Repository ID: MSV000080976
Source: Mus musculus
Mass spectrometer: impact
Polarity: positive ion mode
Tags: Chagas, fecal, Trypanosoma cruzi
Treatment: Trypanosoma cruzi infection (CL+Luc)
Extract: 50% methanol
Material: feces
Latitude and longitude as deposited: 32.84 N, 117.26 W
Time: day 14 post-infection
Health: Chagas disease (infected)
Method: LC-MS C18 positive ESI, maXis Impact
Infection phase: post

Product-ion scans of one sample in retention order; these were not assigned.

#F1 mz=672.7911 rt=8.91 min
670.4573	100
670.9630	83
669.4452	21
669.9505	16
117.0971	12
175.1375	10
447.2912	10
233.1798	8
133.0910	7
669.7664	7
389.2497	7
505.3369	6
115.0835	6
563.3806	6
89.0686	5
87.0516	5
177.1186	5
313.2025	5
477.3077	5
614.7461	4
491.3146	4
621.4193	4

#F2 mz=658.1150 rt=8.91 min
117.0971	100
133.0916	74
175.1376	72
447.2919	66
563.3810	64
115.0810	63
655.0920	62
655.4266	61
654.7665	58
505.3296	57
233.1788	55
621.4158	51
389.2560	48
89.0676	48
87.0516	45
331.2118	44
565.3518	38
157.1267	34
483.3057	31
655.7646	31
371.2408	30
448.3012	30

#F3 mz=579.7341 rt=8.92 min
117.0977	100
389.2538	77
447.2917	59
175.1405	59
505.3324	59
299.1439	50
313.2024	46
563.3797	45
425.2676	43
371.2432	38
576.3810	37
363.2058	37
331.2144	36
367.2214	35
576.7062	35
577.0378	31
390.2606	30
133.0913	29
305.1615	27
87.0521	27
99.0863	26
479.2834	26

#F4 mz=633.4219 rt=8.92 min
630.0816	100
630.4162	98
630.7515	51
117.0974	38
631.0843	36
175.1378	25
631.4022	24
505.3347	22
447.2937	20
389.2574	19
563.3732	18
103.0456	17
87.0506	16
115.0826	16
331.2126	15
621.4218	14
447.2593	13
313.2036	12
133.0912	12
476.2831	9
534.3288	9
611.4053	9

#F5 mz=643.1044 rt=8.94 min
117.0960	100
640.4235	94
640.0804	74
175.1385	65
447.2933	54
389.2539	53
505.3357	48
157.1283	46
640.7524	44
563.3760	43
233.1789	41
99.0872	39
641.0915	39
331.2105	34
177.1181	34
133.0919	29
255.1614	28
639.4105	28
313.2018	26
625.3412	26
641.4301	26
391.2334	25

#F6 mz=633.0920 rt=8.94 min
630.4171	100
630.0828	95
630.7497	53
631.0859	30
117.0971	15
175.1378	14
447.2974	14
389.2508	14
621.4177	11
631.4143	10
505.3300	8
629.7365	8
563.3802	7
87.0504	7
407.1900	6
115.0804	6
313.2029	6
99.0872	6
331.2126	6
233.1793	5
523.2731	5
89.0673	5

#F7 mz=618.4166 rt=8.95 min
615.7403	100
615.4041	92
616.0742	63
447.2981	45
117.0968	40
389.2548	40
616.4095	27
175.1383	26
505.3343	24
133.0921	19
563.3863	19
103.0460	18
233.1788	17
313.2044	17
363.1641	17
331.2141	16
483.7921	16
99.0866	15
429.2853	15
454.2668	14
157.1291	14
595.3365	14

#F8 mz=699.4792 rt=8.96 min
699.4812	100
447.2964	8
117.0971	7
505.3359	6
175.1386	6
389.2542	6
563.3776	5
621.4199	4
331.2148	3
233.1777	3
679.4622	3
313.2023	3
157.1091	2
448.2992	2
186.1299	2
99.0881	2
115.0816	2
506.3390	2
564.3813	2
157.1283	1
390.2554	1
133.0928	1

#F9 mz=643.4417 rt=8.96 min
117.0983	100
175.1384	100
447.2950	96
389.2557	69
640.4216	66
133.0929	59
505.3361	55
563.3808	51
621.4216	47
640.0885	45
313.2031	42
553.3234	40
99.0871	40
641.4416	39
233.1778	37
89.0655	37
449.2755	36
433.2715	36
331.2086	36
157.1265	35
611.3638	34
549.3561	34

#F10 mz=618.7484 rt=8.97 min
615.7406	100
615.4082	78
616.0778	59
616.4124	35
117.0969	26
175.1381	21
389.2531	20
447.2971	19
505.3355	18
331.2116	13
363.1688	10
157.1306	9
616.7502	9
115.0816	9
600.7325	8
313.2018	8
563.3790	8
87.0517	7
255.1628	7
371.2497	7
595.3368	7
233.1778	7

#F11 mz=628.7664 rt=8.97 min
117.0976	100
625.4096	87
389.2550	69
447.2881	61
625.7468	58
505.3385	57
563.3747	54
621.4254	52
626.4210	49
133.0912	48
87.0512	46
331.2131	45
175.1384	40
115.0816	40
177.1179	40
157.1269	32
507.3126	31
391.2332	30
89.0670	30
393.2140	26
567.3334	25
469.3003	24

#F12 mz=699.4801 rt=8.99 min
699.4805	100
389.2539	8
447.2964	7
505.3381	7
117.0973	6
563.3792	6
175.1383	5
621.4218	4
679.4611	3
233.1790	3
313.2018	3
448.3000	3
157.1098	3
331.2126	3
157.1265	2
506.3426	2
564.3801	2
99.0873	2
186.1297	2
390.2576	2
371.2411	1
622.4213	1

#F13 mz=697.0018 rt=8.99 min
693.7919	100
117.0976	95
694.1221	93
175.1380	76
693.4583	73
389.2556	73
505.3387	63
447.2954	62
563.3790	49
233.1788	45
694.4590	39
621.4204	36
331.2113	34
99.0875	29
157.1288	29
186.1294	28
679.4579	28
115.0819	26
157.1095	23
133.0906	18
503.3224	17
564.3838	17

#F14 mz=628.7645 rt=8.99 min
389.2562	100
117.0979	82
175.1381	80
505.3358	78
447.2937	75
625.3860	71
563.3818	66
115.0824	57
621.4181	52
233.1777	47
393.2129	46
371.2428	45
133.0924	44
625.7462	44
157.1266	35
567.3355	35
89.0653	32
177.1170	32
331.2139	30
509.2933	28
99.0878	25
565.3655	24

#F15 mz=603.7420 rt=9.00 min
600.7328	100
601.0652	85
601.3995	51
601.7346	26
117.0976	25
447.2936	22
389.2538	21
505.3386	16
87.0519	15
175.1384	15
233.1788	14
331.2161	14
563.3772	12
103.0463	11
602.0696	11
133.0911	11
319.1395	11
600.3852	9
371.2424	9
313.2017	8
490.3029	8
493.2665	8

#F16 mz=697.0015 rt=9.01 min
693.7913	100
694.1251	89
693.4564	77
694.4588	44
117.0971	36
447.2944	29
389.2540	27
175.1377	26
505.3356	25
563.3754	21
621.4197	20
679.4633	16
694.7980	16
115.0811	14
331.2115	14
157.1274	13
233.1797	12
99.0868	12
313.2021	12
186.1289	11
445.2790	11
133.0915	8

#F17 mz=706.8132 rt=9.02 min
175.1388	100
133.0916	98
117.0972	96
144.0831	73
115.0817	73
99.0870	69
703.7980	65
177.1180	62
157.1272	57
89.0679	50
447.2873	46
683.4288	43
389.2522	42
535.3495	42
505.3346	40
87.0529	38
648.7708	38
703.4595	36
166.0960	36
667.4236	36
233.1821	36
699.4184	35

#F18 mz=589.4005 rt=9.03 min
586.3891	100
586.0547	86
301.1572	63
117.0971	41
586.7250	38
299.1434	37
447.2925	34
389.2542	34
587.0599	24
300.1436	22
505.3312	18
99.0866	17
313.2009	17
157.1294	16
175.1398	16
158.0820	14
302.1625	14
331.2084	14
449.2350	13
371.2458	13
587.3979	12
115.0821	12

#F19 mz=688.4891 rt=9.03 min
117.0974	100
175.1395	83
447.2931	66
133.0923	59
389.2502	56
563.3768	56
115.0825	48
233.1802	43
157.1276	37
99.0886	35
685.4586	35
313.2029	29
621.4199	29
505.3374	28
685.2201	28
177.1185	27
89.0672	27
87.0512	26
683.4169	26
507.3176	25
634.1033	24
108.0924	24

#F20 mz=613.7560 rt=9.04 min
611.3958	100
389.2539	72
447.2917	63
611.8936	56
117.0980	56
563.3784	50
505.3314	49
175.1385	45
115.0815	39
581.3478	36
349.1875	35
610.7350	35
99.0875	30
133.0909	29
233.1790	26
331.2028	24
87.0511	23
448.2958	23
313.2031	23
390.2567	22
610.3920	21
89.0660	21

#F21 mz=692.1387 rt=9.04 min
117.0972	100
175.1381	81
133.0922	53
99.0870	52
447.2927	50
177.1182	48
233.1805	46
115.0825	46
621.4210	44
505.3354	40
689.1155	40
389.2544	39
689.4490	39
157.1281	34
688.7803	31
87.0519	28
684.4296	27
89.0679	27
653.4061	27
679.4621	26
563.3746	24
507.3174	24

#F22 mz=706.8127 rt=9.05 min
117.0975	100
133.0923	66
115.0819	57
177.1188	50
99.0866	47
175.1387	45
447.2948	45
703.7858	42
166.0969	42
157.1281	40
703.4608	38
389.2518	36
505.3365	32
649.4325	31
621.4196	30
233.1782	28
87.0504	28
89.0665	25
563.3736	24
607.4016	24
648.7654	22
477.2998	22

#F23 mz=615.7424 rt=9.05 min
615.7409	100
389.2516	18
447.2901	17
117.0967	17
505.3338	14
563.3760	11
313.2014	10
175.1374	8
133.0929	7
371.2427	6
581.3510	6
349.1891	6
331.2114	6
89.0671	6
87.0525	6
360.2127	6
612.3987	5
233.1801	5
613.7090	5
99.0874	5
523.3097	5
177.1187	5

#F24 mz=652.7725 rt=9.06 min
117.0971	100
649.7582	90
650.1006	89
649.4284	77
175.1393	62
447.2999	53
133.0921	51
115.0816	45
505.3383	43
157.1273	43
630.0883	42
650.4185	40
313.2039	36
103.0456	35
389.2572	32
630.7554	32
630.4225	32
99.0859	31
89.0668	29
419.2620	27
563.3730	26
331.2135	26

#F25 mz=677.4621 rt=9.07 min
117.0974	100
175.1391	96
674.4417	81
674.1061	63
133.0906	62
674.7789	46
89.0667	42
233.1801	40
115.0814	39
87.0515	35
177.1179	35
675.1130	32
449.2743	32
157.1267	30
389.2506	29
99.0866	29
463.2893	27
505.3352	27
674.2068	26
391.2383	25
535.3481	24
653.4082	24

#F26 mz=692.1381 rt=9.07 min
117.0966	100
175.1385	62
133.0913	51
99.0863	47
505.3325	44
447.2947	41
389.2518	39
563.3763	32
688.7854	32
177.1171	32
89.0652	29
233.1813	27
115.0813	26
689.4386	25
679.4647	25
371.2438	24
331.2115	23
144.0833	23
634.4250	22
689.1160	22
621.4139	22
166.0968	20

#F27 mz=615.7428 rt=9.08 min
615.7400	100
505.3329	16
389.2518	15
447.2932	15
117.0976	15
175.1390	12
349.1875	12
563.3784	8
331.2130	7
407.2279	6
523.3172	6
390.2595	6
448.3006	5
157.1274	5
371.2412	5
87.0517	5
313.2047	5
564.3811	5
581.3509	5
133.0909	5
476.3005	4
506.3404	4

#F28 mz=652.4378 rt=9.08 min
649.7605	100
649.4297	95
650.0954	71
650.4299	44
175.1374	35
447.2936	32
563.3691	28
505.3338	27
117.0979	26
389.2534	22
649.0841	21
630.0902	20
648.9386	20
396.1329	19
233.1785	18
650.7475	18
133.0909	16
649.1845	15
389.2261	15
87.0513	15
103.0437	14
99.0871	14

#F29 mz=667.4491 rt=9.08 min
664.4392	100
664.1035	72
664.7753	57
665.1050	29
665.4374	13
117.0969	10
447.2961	9
389.2537	7
133.0912	5
609.7482	5
505.3304	5
89.0668	5
563.3815	5
663.7615	5
621.4164	4
175.1381	4
233.1786	4
103.0449	3
411.2363	3
115.0813	3
157.1264	3
506.3347	3

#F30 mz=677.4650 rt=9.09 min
117.0965	100
175.1379	72
133.0907	71
674.4464	59
99.0867	53
447.2932	49
89.0662	45
505.3358	43
389.2522	43
674.1101	40
115.0803	40
157.1275	36
674.7731	35
233.1770	34
177.1156	33
491.3131	26
563.3767	26
621.4260	25
477.3038	25
593.3971	24
87.0497	24
655.3916	23

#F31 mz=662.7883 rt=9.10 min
659.7672	100
659.4309	90
117.0969	85
175.1371	65
133.0922	64
447.2958	61
505.3304	45
233.1786	42
660.4377	39
419.2565	38
177.1177	38
157.1269	38
115.0815	36
389.2504	36
660.1045	33
89.0665	31
87.0516	29
405.2485	29
659.6998	29
331.2140	29
621.4196	29
313.2033	28

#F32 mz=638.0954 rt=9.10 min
635.0876	100
634.7474	84
447.2943	75
87.0513	69
117.0979	61
175.1388	58
635.4193	53
389.2556	52
233.1792	42
635.7481	41
133.0910	39
635.1505	36
505.3364	32
157.1255	28
115.0808	28
313.2018	25
563.3753	25
425.2476	23
636.1561	23
363.1638	20
621.4205	20
409.2718	19

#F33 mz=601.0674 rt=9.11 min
601.0656	100
447.2967	17
117.0976	15
505.3344	14
389.2547	13
175.1379	8
563.3743	8
313.1989	7
448.2950	6
99.0868	6
454.2913	6
157.1262	5
331.2100	5
595.3712	5
177.1176	5
133.0915	5
598.3785	5
599.3839	5
537.3250	4
596.3716	4
115.0816	4
483.8087	4

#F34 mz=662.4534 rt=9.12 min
117.0970	100
175.1372	70
133.0914	69
659.4307	53
659.7628	51
389.2503	48
447.2935	40
177.1182	39
99.0876	38
89.0668	35
157.1290	33
505.3341	31
115.0820	31
87.0516	31
660.0982	31
405.2448	29
607.3940	26
659.6955	26
659.9484	24
660.4273	24
637.4107	24
621.4179	23

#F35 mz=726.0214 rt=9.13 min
117.0972	100
175.1375	86
723.1388	68
447.2934	67
233.1786	63
621.4197	62
505.3347	60
722.8021	55
389.2523	51
563.3778	45
157.1273	43
723.4766	40
679.4620	36
115.0812	34
186.1289	32
331.2123	31
157.1085	30
313.2024	26
99.0868	25
723.8060	24
506.3374	20
108.0923	20

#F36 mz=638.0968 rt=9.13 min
635.0847	100
634.7528	80
635.4219	56
635.7549	26
389.2532	20
117.0966	20
447.2970	16
175.1372	14
563.3769	13
87.0514	11
115.0821	10
505.3374	9
621.4178	9
99.0874	8
636.0876	8
233.1787	8
133.0913	7
103.0448	7
177.1178	6
541.3364	6
363.1694	6
157.1261	6

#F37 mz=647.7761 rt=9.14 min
117.0973	100
644.7560	90
645.4271	70
505.3370	66
447.2941	64
175.1366	61
645.0925	61
563.3792	54
133.0915	47
389.2498	40
177.1177	35
115.0816	31
407.1840	29
377.2148	27
89.0668	27
435.2604	27
461.2833	27
233.1780	26
157.1293	26
607.4082	25
99.0865	23
331.2145	23

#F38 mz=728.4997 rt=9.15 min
728.5003	100
505.3358	8
117.0971	8
447.2935	7
389.2531	7
563.3780	6
621.4194	5
175.1379	5
679.4601	4
186.1290	3
331.2103	3
233.1788	3
157.1277	3
313.2032	3
157.1084	2
371.2429	2
622.4265	2
99.0866	2
448.2981	2
390.2625	2
506.3427	2
564.3793	2

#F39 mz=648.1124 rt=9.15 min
117.0971	100
645.0941	61
505.3322	52
133.0924	51
389.2502	47
447.2941	46
563.3780	46
175.1376	44
644.7556	43
177.1184	39
233.1794	36
313.2008	31
157.1250	30
99.0863	29
551.3440	27
391.2307	26
115.0808	26
331.2110	25
625.3778	25
87.0514	24
477.3084	24
393.2140	23

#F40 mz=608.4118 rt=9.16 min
447.2935	100
605.3965	87
117.0965	79
505.3400	68
605.7296	64
175.1379	56
563.3738	53
389.2513	53
606.0660	49
87.0504	43
331.2133	43
233.1791	42
115.0816	41
133.0905	40
313.2056	38
606.3942	35
333.1544	33
391.1942	32
371.2460	30
506.3379	29
99.0865	29
157.1272	29

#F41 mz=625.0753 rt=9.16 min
625.0743	100
447.2969	18
117.0974	15
505.3352	14
389.2542	14
622.0307	11
175.1384	11
563.3779	10
621.4182	10
233.1818	9
133.0934	8
371.2431	7
432.2564	7
87.0511	7
605.4014	6
313.2020	6
115.0817	6
319.1351	6
519.3185	6
99.0873	5
606.3791	5
89.0658	5

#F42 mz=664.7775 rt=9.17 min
664.7744	100
447.2959	28
117.0965	26
389.2508	25
505.3357	20
563.3799	15
133.0914	15
621.4195	15
175.1391	13
549.3541	12
331.2115	12
662.4235	12
87.0512	12
433.2702	11
491.3018	11
313.2010	11
609.7584	10
448.2971	10
115.0816	10
607.3943	10
404.2417	9
520.3214	9

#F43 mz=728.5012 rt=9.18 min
728.5008	100
447.2949	8
505.3359	7
117.0974	7
389.2539	7
563.3781	6
621.4216	5
175.1383	5
679.4629	4
233.1805	3
186.1292	3
99.0867	3
115.0814	3
506.3404	2
157.1262	2
157.1094	2
726.7953	2
331.2132	2
313.2032	2
448.2977	2
87.0516	2
133.0914	2

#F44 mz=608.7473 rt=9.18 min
605.7354	100
605.4034	80
606.0760	52
117.0976	36
505.3354	32
389.2549	28
447.2934	26
606.3992	26
175.1377	22
115.0806	20
133.0904	19
313.2050	18
331.2133	18
563.3785	18
468.2845	17
391.1953	17
333.1542	16
89.0663	15
526.3217	13
87.0508	12
445.2814	12
507.2817	12

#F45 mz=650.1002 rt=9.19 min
650.1005	100
447.2922	19
117.0979	18
389.2517	16
505.3360	16
563.3788	13
648.4385	12
175.1389	11
313.2022	10
133.0916	10
621.4238	8
647.7277	7
177.1182	7
411.2555	7
382.2293	7
527.3350	6
99.0863	6
564.3840	6
625.3864	6
647.4154	6
393.2125	6
331.2129	6

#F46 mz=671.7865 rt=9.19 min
669.4338	100
669.9329	48
668.7689	37
649.7655	33
669.1005	31
117.0975	25
649.4282	19
233.1797	18
175.1363	18
133.0931	17
389.2532	17
103.0465	16
447.2912	16
650.1005	14
505.3391	13
115.0817	13
669.7727	12
157.1278	11
177.1171	10
87.0521	10
563.3763	9
670.0869	9

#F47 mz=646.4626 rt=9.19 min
644.0831	100
644.7549	94
644.4210	87
117.0977	83
447.2932	72
505.3368	71
389.2544	70
175.1388	60
621.4229	55
563.3773	55
393.2150	43
115.0817	42
133.0923	39
625.3786	37
313.1997	36
233.1799	32
89.0669	31
567.3387	27
382.2346	26
411.2485	25
643.4069	25
643.1591	24

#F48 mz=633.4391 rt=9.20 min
447.2930	100
117.0972	95
389.2537	78
505.3359	77
175.1378	57
133.0905	57
563.3750	56
157.1273	53
631.9084	51
630.0776	50
99.0873	43
621.4160	42
630.4135	39
349.1870	39
89.0675	37
331.2117	37
87.0514	35
313.2034	34
407.2280	33
115.0812	31
506.3345	29
177.1176	29

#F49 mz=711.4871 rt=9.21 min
117.0972	100
175.1382	82
133.0919	63
708.1296	60
708.4614	53
708.8060	46
157.1296	45
99.0866	35
177.1173	34
233.1793	34
115.0813	32
349.1885	28
709.4680	27
447.2860	26
505.3325	25
87.0513	23
89.0671	22
709.1321	22
463.2878	20
683.4199	20
667.4273	20
707.7871	20

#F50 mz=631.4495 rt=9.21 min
629.7448	100
175.1387	97
629.4131	94
505.3338	88
447.2903	84
117.0971	81
389.2517	79
563.3798	66
349.1850	56
621.4180	52
581.3524	41
407.2293	36
99.0887	35
133.0918	34
87.0510	34
233.1776	34
506.3396	33
371.2486	32
331.2090	32
157.1278	32
523.3151	31
89.0670	30

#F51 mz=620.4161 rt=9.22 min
620.4138	100
117.0971	13
389.2559	10
447.2943	10
563.3783	9
505.3360	9
175.1368	7
133.0921	5
454.2903	5
87.0510	5
433.2795	4
115.0810	4
177.1210	4
445.2845	4
363.2004	4
99.0873	4
617.7236	3
617.3900	3
313.2054	3
233.1793	3
425.2706	3
491.3235	3

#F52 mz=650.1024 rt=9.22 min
650.0996	100
447.2975	22
505.3378	20
563.3804	19
648.0599	18
648.4346	17
117.0976	17
621.4212	12
175.1383	12
393.2178	12
389.2527	11
233.1800	10
625.3805	10
647.7258	10
115.0824	9
382.2301	8
313.2014	8
371.2445	8
331.2140	8
498.3134	8
157.1283	7
133.0914	7

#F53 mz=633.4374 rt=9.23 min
447.2949	100
117.0973	96
505.3348	90
389.2523	88
630.0804	79
563.3762	62
175.1390	61
621.4180	59
349.1881	58
630.4147	54
133.0927	52
233.1811	48
99.0877	47
313.2052	37
186.1294	36
622.4242	35
157.1273	35
89.0668	32
465.2697	32
523.3070	32
371.2453	30
506.3408	30

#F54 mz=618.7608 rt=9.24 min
389.2531	100
447.2957	86
117.0972	83
175.1390	68
505.3355	54
563.3773	49
595.3696	47
615.4041	43
157.1285	41
331.2153	38
133.0915	37
506.3424	34
454.2889	33
371.2459	32
615.7389	30
233.1813	29
512.3324	28
115.0812	27
363.2042	27
448.2977	27
305.1585	26
616.0786	25

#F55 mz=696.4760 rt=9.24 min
693.4557	100
117.0980	78
133.0913	75
693.7883	60
175.1378	59
115.0824	52
177.1157	51
694.1255	51
696.4704	50
157.1280	44
87.0522	42
447.2930	37
89.0662	34
463.2885	33
99.0872	30
233.1799	29
694.4620	29
667.4258	29
637.4142	27
389.2443	27
595.3674	26
505.3294	25

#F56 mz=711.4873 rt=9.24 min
117.0983	100
175.1389	63
133.0918	59
708.4650	51
708.1298	48
115.0824	48
177.1182	45
447.2935	45
233.1786	38
87.0515	37
707.7981	35
563.3770	30
505.3335	28
708.7933	27
157.1275	27
621.4229	26
99.0870	25
166.0964	25
389.2517	25
144.0828	24
535.3408	24
709.4750	22

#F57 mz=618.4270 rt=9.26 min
117.0978	100
447.2954	94
389.2521	83
505.3351	81
615.4037	55
133.0920	54
175.1381	53
595.3654	49
563.3750	45
615.0704	42
313.2001	40
421.2428	38
363.2005	34
99.0869	34
115.0816	34
87.0497	34
331.2128	33
89.0673	33
233.1788	32
396.2442	32
479.2848	32
448.3051	31

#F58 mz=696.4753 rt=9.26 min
117.0966	100
175.1371	91
696.4669	71
157.1279	66
693.4509	64
693.7900	59
133.0910	55
99.0872	54
177.1181	45
694.1220	43
389.2486	42
681.4405	39
233.1809	38
447.2903	38
89.0673	36
505.3317	35
87.0516	34
393.2115	32
115.0805	30
563.3786	29
651.4283	29
693.1134	29

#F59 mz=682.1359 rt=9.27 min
117.0974	100
679.4504	91
679.1135	88
133.0917	63
678.7770	53
99.0868	49
175.1391	49
157.1281	43
637.4160	40
115.0815	38
233.1799	35
679.6882	33
177.1182	31
447.2934	30
505.3334	29
521.3298	28
563.3775	28
419.2626	28
593.3899	27
89.0670	26
621.4135	26
477.3024	25

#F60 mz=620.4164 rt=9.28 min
620.4133	100
447.2965	13
389.2557	12
505.3377	10
117.0978	10
175.1374	8
563.3788	8
454.2852	6
595.3670	6
396.2434	5
313.2023	5
233.1794	5
331.2152	5
157.1271	4
421.2420	4
305.1579	4
115.0817	4
537.3287	4
448.2955	4
371.2409	3
479.2846	3
483.3081	3

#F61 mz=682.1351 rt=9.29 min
117.0968	100
679.4535	77
175.1380	65
133.0932	64
679.1120	62
99.0869	57
157.1285	52
389.2534	52
505.3365	51
563.3751	45
115.0816	43
621.4155	41
87.0506	40
447.2903	40
678.7791	36
177.1184	34
347.2067	26
233.1774	26
579.3658	25
89.0672	25
463.2907	25
435.2592	24

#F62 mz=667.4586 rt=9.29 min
664.4373	100
175.1384	63
664.1030	62
117.0963	58
87.0515	53
664.7740	52
133.0923	45
157.1278	39
447.2951	33
89.0658	32
505.3325	31
665.1042	30
391.2311	27
99.0864	27
233.1788	27
389.2489	27
563.3722	27
449.2763	26
115.0813	24
535.3439	21
419.2620	21
477.3081	21

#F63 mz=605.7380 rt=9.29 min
605.7385	100
447.2929	14
389.2535	12
505.3345	9
117.0977	8
603.4082	8
563.3758	6
175.1369	6
432.2700	5
461.2949	5
377.2173	5
133.0932	5
115.0817	4
331.2091	4
403.2544	4
519.3316	4
435.2562	4
448.2962	3
564.3861	3
371.2469	3
157.1229	3
490.3107	3
